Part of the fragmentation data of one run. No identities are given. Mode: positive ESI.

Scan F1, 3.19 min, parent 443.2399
133.0839 100
371.2255 62
443.2447 54
177.1127 47
89.0593 44
389.8829 39
428.8379 37
267.1287 31
259.0602 30
175.0930 29
131.0728 29
101.0608 29
134.0928 28
216.1175 28

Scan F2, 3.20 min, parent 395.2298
133.0869 100
89.0619 91
177.1131 46
283.1760 45
188.1033 41
395.2241 39
166.0907 39
144.0807 31
232.1279 28
327.2033 25
210.1191 18
197.1113 18
239.1504 18
221.1486 13

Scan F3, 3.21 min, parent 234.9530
234.9521 100
219.0546 35
225.0700 25
211.9867 20
133.0174 17
216.9413 15
209.0739 14
191.0598 14
206.9855 12
141.0559 11
200.9280 11
182.0441 11
219.1302 11
198.9144 10

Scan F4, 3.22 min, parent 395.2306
89.0589 100
133.0868 86
177.1141 34
327.2049 26
188.1023 23
166.0937 19
393.2268 16
221.1386 15
283.1838 14
329.8835 14
284.1748 13
131.0722 12
134.0917 12
195.1234 10

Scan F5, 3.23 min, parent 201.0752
201.0736 100
183.1483 18
184.9668 16
156.1376 5
183.0296 5
184.1512 5
166.9616 4
154.1224 4
140.0634 4
122.0268 3
183.1133 1
183.0806 1

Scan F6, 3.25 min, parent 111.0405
88.0262 100
97.0333 75
79.0174 57
92.9485 35
92.9847 34
82.9974 33
91.9857 19
74.9758 18
89.9592 10

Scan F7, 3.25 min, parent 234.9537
234.9528 100
198.9355 22
216.9436 16
134.9442 13
211.9575 12
202.9550 12
166.9281 11
190.0350 10
207.0308 10
216.0525 9
182.9347 9
233.0933 8
193.9485 8
173.0471 7

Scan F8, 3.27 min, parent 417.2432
89.0605 100
133.0869 93
233.0798 45
177.1116 40
188.1037 37
210.1165 32
283.1780 18
166.0882 13
254.1470 13
134.0941 12
221.1346 11
327.2040 9
360.8588 8
175.0959 7

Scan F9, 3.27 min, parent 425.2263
425.2230 100
133.0861 20
89.0609 12
177.1110 10
233.0683 9
189.0489 8
403.2073 6
251.0780 6
417.7459 5
221.1427 5
417.2313 5
403.7131 5
359.1872 4
277.0942 4

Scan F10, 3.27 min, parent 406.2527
133.0872 100
89.0616 77
177.1128 69
131.0697 19
334.8595 11
388.9922 11
347.0600 10
284.6935 9
368.8761 9
221.1445 9
219.1234 9
273.8500 9
200.9469 9
350.8491 9

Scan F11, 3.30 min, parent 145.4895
133.9780 100
127.0534 28
122.0190 25
134.0761 24
115.9688 22
124.9729 20
133.8828 16
134.9783 16
128.0233 14
123.9639 11
143.0318 3

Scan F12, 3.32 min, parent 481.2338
458.2253 100
458.7278 25
447.2312 17
233.0709 17
207.0552 15
277.0945 12
251.0843 8
436.2199 6
464.8739 6
459.2240 6
428.8521 6
414.2045 5
375.2017 5
463.2538 5

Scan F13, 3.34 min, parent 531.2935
531.2884 100
528.2806 12
488.2171 6
529.2780 5
528.7838 4
437.2352 3
253.9069 3
486.3008 3
246.9290 2
476.2686 2
516.5118 2
247.1351 2
444.6996 2
153.1277 2

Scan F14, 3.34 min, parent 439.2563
133.0879 100
89.0587 50
350.8777 44
314.8482 39
328.8724 38
437.4832 37
282.9037 36
272.9211 35
310.9067 35
133.0644 33
251.0840 33
418.8922 33
353.1735 32
408.1887 32

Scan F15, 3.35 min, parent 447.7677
133.0866 100
89.0605 84
177.1126 64
327.1993 20
199.1263 19
283.1761 13
221.1385 12
243.1535 10
131.0694 10
175.0951 8
265.1646 7
155.1006 7
195.1244 6
164.1100 5

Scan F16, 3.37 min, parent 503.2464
480.2399 100
480.7458 32
469.2533 20
277.1007 19
233.0687 18
251.0828 15
436.2128 13
458.2276 13
303.1143 10
207.0538 10
481.2421 10
472.2544 10
189.0433 9
436.7187 8

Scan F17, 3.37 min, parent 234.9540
234.9538 100
216.9435 51
219.0510 23
226.1043 19
169.0499 18
223.9486 18
189.0401 16
227.0826 16
209.0724 16
112.9856 14
173.0423 13
198.8944 11
207.0557 11
198.9298 11

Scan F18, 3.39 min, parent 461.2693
133.0867 100
177.1126 79
89.0606 52
368.8899 42
221.1417 38
134.0887 37
397.8360 33
362.3776 32
332.8676 27
178.1220 27
301.9328 25
203.1353 24
322.8806 24
402.1198 23

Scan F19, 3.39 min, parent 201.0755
201.0748 100
184.9682 21
193.9493 19
182.9812 17
183.9501 11
166.9585 8
121.0853 8
193.9129 8
191.9387 6

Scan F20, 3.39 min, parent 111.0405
79.0216 100
99.0122 90
100.0339 54
88.0234 41
97.0251 24

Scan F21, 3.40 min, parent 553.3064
553.3030 100
550.2931 14
253.1027 11
177.1120 10
550.8032 10
373.3560 10
542.3234 10
327.1997 9
133.0904 9
510.7336 9
378.1482 8
271.1010 8
161.1196 8
397.2480 8

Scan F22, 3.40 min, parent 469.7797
133.0861 100
177.1124 58
89.0599 38
221.1376 32
199.1246 16
327.1994 11
155.0986 8
131.0724 7
265.1694 6
134.0885 6
333.0669 5
397.2443 5
178.1139 5
87.0433 5

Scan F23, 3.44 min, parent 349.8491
349.8466 100
277.0983 12
233.0695 12
207.0540 11
189.0406 10
262.1218 10
251.0793 8
240.1107 7
89.0611 7
196.0858 7
321.1219 6
293.1406 5
306.1576 4
218.1003 3

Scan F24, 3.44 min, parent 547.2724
524.2659 100
524.7671 69
251.0798 28
516.2856 26
277.0963 25
525.2670 25
233.0676 24
513.2772 18
502.2515 18
207.0535 16
513.7808 12
189.0442 12
480.2406 10
502.7547 10

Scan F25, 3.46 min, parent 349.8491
349.8454 100
133.0879 18
262.1159 14
271.9173 14
89.0589 13
233.0706 12
321.1237 11
174.0100 11
277.1009 10
251.0799 10
139.0531 10
221.1347 8
329.9045 8
130.0431 7

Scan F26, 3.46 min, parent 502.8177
133.0863 100
177.1115 76
89.0610 40
221.1394 23
144.0761 19
219.1207 14
232.1322 14
166.0892 12
210.1116 11
239.1474 11
188.1176 11
265.1693 10
131.0718 10
393.2108 10

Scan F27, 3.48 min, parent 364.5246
233.0704 100
277.0953 88
189.0446 59
196.0841 50
218.0989 41
262.1264 41
321.1203 39
284.1409 34
251.0793 33
207.0574 32
240.1157 31
303.1147 26
144.0771 16
221.0683 16

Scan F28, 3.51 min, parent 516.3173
89.0595 100
133.0861 99
177.1124 81
283.1726 48
327.1959 30
221.1402 26
199.1181 22
507.5028 20
447.8932 18
498.4989 18
505.2743 17
441.2489 17
444.2930 16
102.0674 16

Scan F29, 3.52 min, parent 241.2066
123.1182 100
202.9475 12
194.9186 11
203.1325 11
203.9127 10
237.0649 10
133.0894 9
125.0995 9
173.9284 9
211.9548 7
226.0449 7
167.0715 6

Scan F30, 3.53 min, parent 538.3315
133.0862 100
177.1129 50
221.1381 25
89.0613 22
243.1506 14
283.1737 13
175.0988 10
199.1257 9
113.0603 8
134.0910 7
117.0911 7
441.2737 7
371.2325 7
107.0711 7

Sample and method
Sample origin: Homo sapiens
MS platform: maXis
Run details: material: facial skin swab; method: C18 reverse phase, ESI positive, maXis; clinical group: healthy; extract: ethanol-water 1:1
Title: Shiseido skin samples
